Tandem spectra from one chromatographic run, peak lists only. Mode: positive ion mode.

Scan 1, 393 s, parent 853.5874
(853.5857, 1.00)
(204.0900, 0.15)
(184.8883, 0.07)
(289.7942, 0.07)
(526.2838, 0.06)
(157.0823, 0.06)
(792.5837, 0.05)
(184.0756, 0.05)
(801.0642, 0.05)
(381.0079, 0.05)
(215.0182, 0.05)
(751.3816, 0.04)
(115.9624, 0.04)
(632.9766, 0.04)

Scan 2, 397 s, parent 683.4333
(683.4346, 1.00)
(248.2112, 0.13)
(321.2036, 0.12)
(345.2380, 0.12)
(419.2280, 0.12)
(546.3531, 0.11)
(104.1049, 0.10)
(281.0519, 0.10)
(222.1218, 0.10)
(409.2050, 0.10)
(284.0797, 0.10)
(526.2878, 0.10)
(149.0396, 0.10)
(269.1335, 0.09)

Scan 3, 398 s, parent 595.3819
(595.3831, 1.00)
(184.0734, 0.08)
(593.3243, 0.08)
(428.2359, 0.07)
(455.3277, 0.07)
(409.0941, 0.07)
(255.2042, 0.07)
(257.8935, 0.07)
(502.1303, 0.07)
(255.1763, 0.06)
(311.2906, 0.06)
(425.3416, 0.06)
(200.9509, 0.06)
(246.1162, 0.06)

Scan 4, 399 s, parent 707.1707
(707.1699, 1.00)
(184.0727, 0.59)
(124.9984, 0.07)
(185.0784, 0.06)
(186.0760, 0.05)
(377.2309, 0.05)
(357.1621, 0.04)
(285.0103, 0.04)
(395.7904, 0.04)
(115.9668, 0.03)
(291.0676, 0.03)
(373.0953, 0.03)
(506.2684, 0.03)
(293.2122, 0.03)

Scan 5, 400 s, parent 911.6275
(911.6313, 1.00)
(319.6555, 0.13)
(345.0075, 0.13)
(907.9098, 0.11)
(909.7647, 0.11)
(437.2618, 0.11)
(560.1212, 0.11)
(216.1107, 0.10)
(330.9789, 0.10)
(329.8705, 0.10)
(816.4373, 0.10)
(264.2680, 0.09)
(591.6161, 0.09)
(653.8682, 0.09)

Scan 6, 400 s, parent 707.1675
(707.1691, 1.00)
(184.0733, 0.28)
(355.0699, 0.04)
(359.0350, 0.03)
(86.0955, 0.03)
(373.1015, 0.03)
(226.9514, 0.03)
(125.0037, 0.03)
(281.9669, 0.03)
(357.0649, 0.02)
(87.0470, 0.02)
(106.9490, 0.02)
(431.0874, 0.02)
(158.9617, 0.02)

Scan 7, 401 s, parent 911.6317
(911.6284, 1.00)
(853.6983, 0.11)
(345.2481, 0.09)
(853.6541, 0.08)
(168.0655, 0.08)
(363.0194, 0.08)
(446.6779, 0.07)
(156.9988, 0.07)
(346.7877, 0.07)
(434.8262, 0.07)
(776.9665, 0.07)
(310.1670, 0.06)
(173.9623, 0.06)
(389.9707, 0.06)

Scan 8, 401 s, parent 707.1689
(707.1699, 1.00)
(184.0729, 0.29)
(185.0745, 0.07)
(357.0702, 0.04)
(186.0784, 0.03)
(359.0278, 0.02)
(223.0667, 0.02)
(317.2047, 0.02)
(104.1085, 0.01)
(446.2156, 0.01)
(125.0000, 0.01)
(238.8740, 0.01)
(326.1606, 0.01)
(430.0943, 0.01)

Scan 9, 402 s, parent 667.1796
(359.0274, 1.00)
(264.2716, 0.71)
(341.0140, 0.50)
(239.0982, 0.46)
(147.0672, 0.23)
(360.0221, 0.23)
(300.0628, 0.18)
(221.0823, 0.18)
(663.3264, 0.15)
(208.0330, 0.15)
(365.2665, 0.14)
(401.9797, 0.14)
(137.1304, 0.13)
(429.0876, 0.13)

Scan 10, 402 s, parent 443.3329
(443.3343, 1.00)
(137.1384, 0.24)
(181.1226, 0.18)
(249.1846, 0.18)
(184.8895, 0.15)
(421.8469, 0.14)
(441.0556, 0.13)
(142.9999, 0.13)
(180.8980, 0.13)
(168.9716, 0.13)
(194.1542, 0.12)
(161.0927, 0.12)
(120.0836, 0.12)
(202.0775, 0.11)

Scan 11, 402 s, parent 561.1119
(561.1074, 1.00)
(229.2070, 0.97)
(273.1442, 0.95)
(334.0835, 0.95)
(559.4365, 0.91)
(271.2405, 0.85)
(201.0923, 0.83)
(90.9746, 0.76)
(247.2060, 0.76)
(558.3772, 0.74)
(228.9468, 0.73)
(286.8400, 0.71)
(387.7615, 0.70)
(334.8709, 0.68)

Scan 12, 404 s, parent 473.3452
(473.3455, 1.00)
(289.0815, 0.19)
(213.0617, 0.09)
(132.9926, 0.08)
(173.0565, 0.08)
(407.9565, 0.08)
(471.3045, 0.07)
(93.0690, 0.07)
(233.9557, 0.07)
(239.2575, 0.07)
(184.8881, 0.06)
(193.9340, 0.06)
(206.9858, 0.06)
(249.1887, 0.06)

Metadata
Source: Flavonifractor plautii
Instrument: maXis
Study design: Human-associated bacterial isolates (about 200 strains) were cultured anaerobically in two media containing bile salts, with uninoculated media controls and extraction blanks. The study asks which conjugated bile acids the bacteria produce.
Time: 72 h anaerobic incubation
Medium: fecal culture medium with bile salts
Extract: methanol
Method: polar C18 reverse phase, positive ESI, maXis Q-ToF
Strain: Clostridium orbiscindens 1_3_50AFAA
Material: bacterial culture
Data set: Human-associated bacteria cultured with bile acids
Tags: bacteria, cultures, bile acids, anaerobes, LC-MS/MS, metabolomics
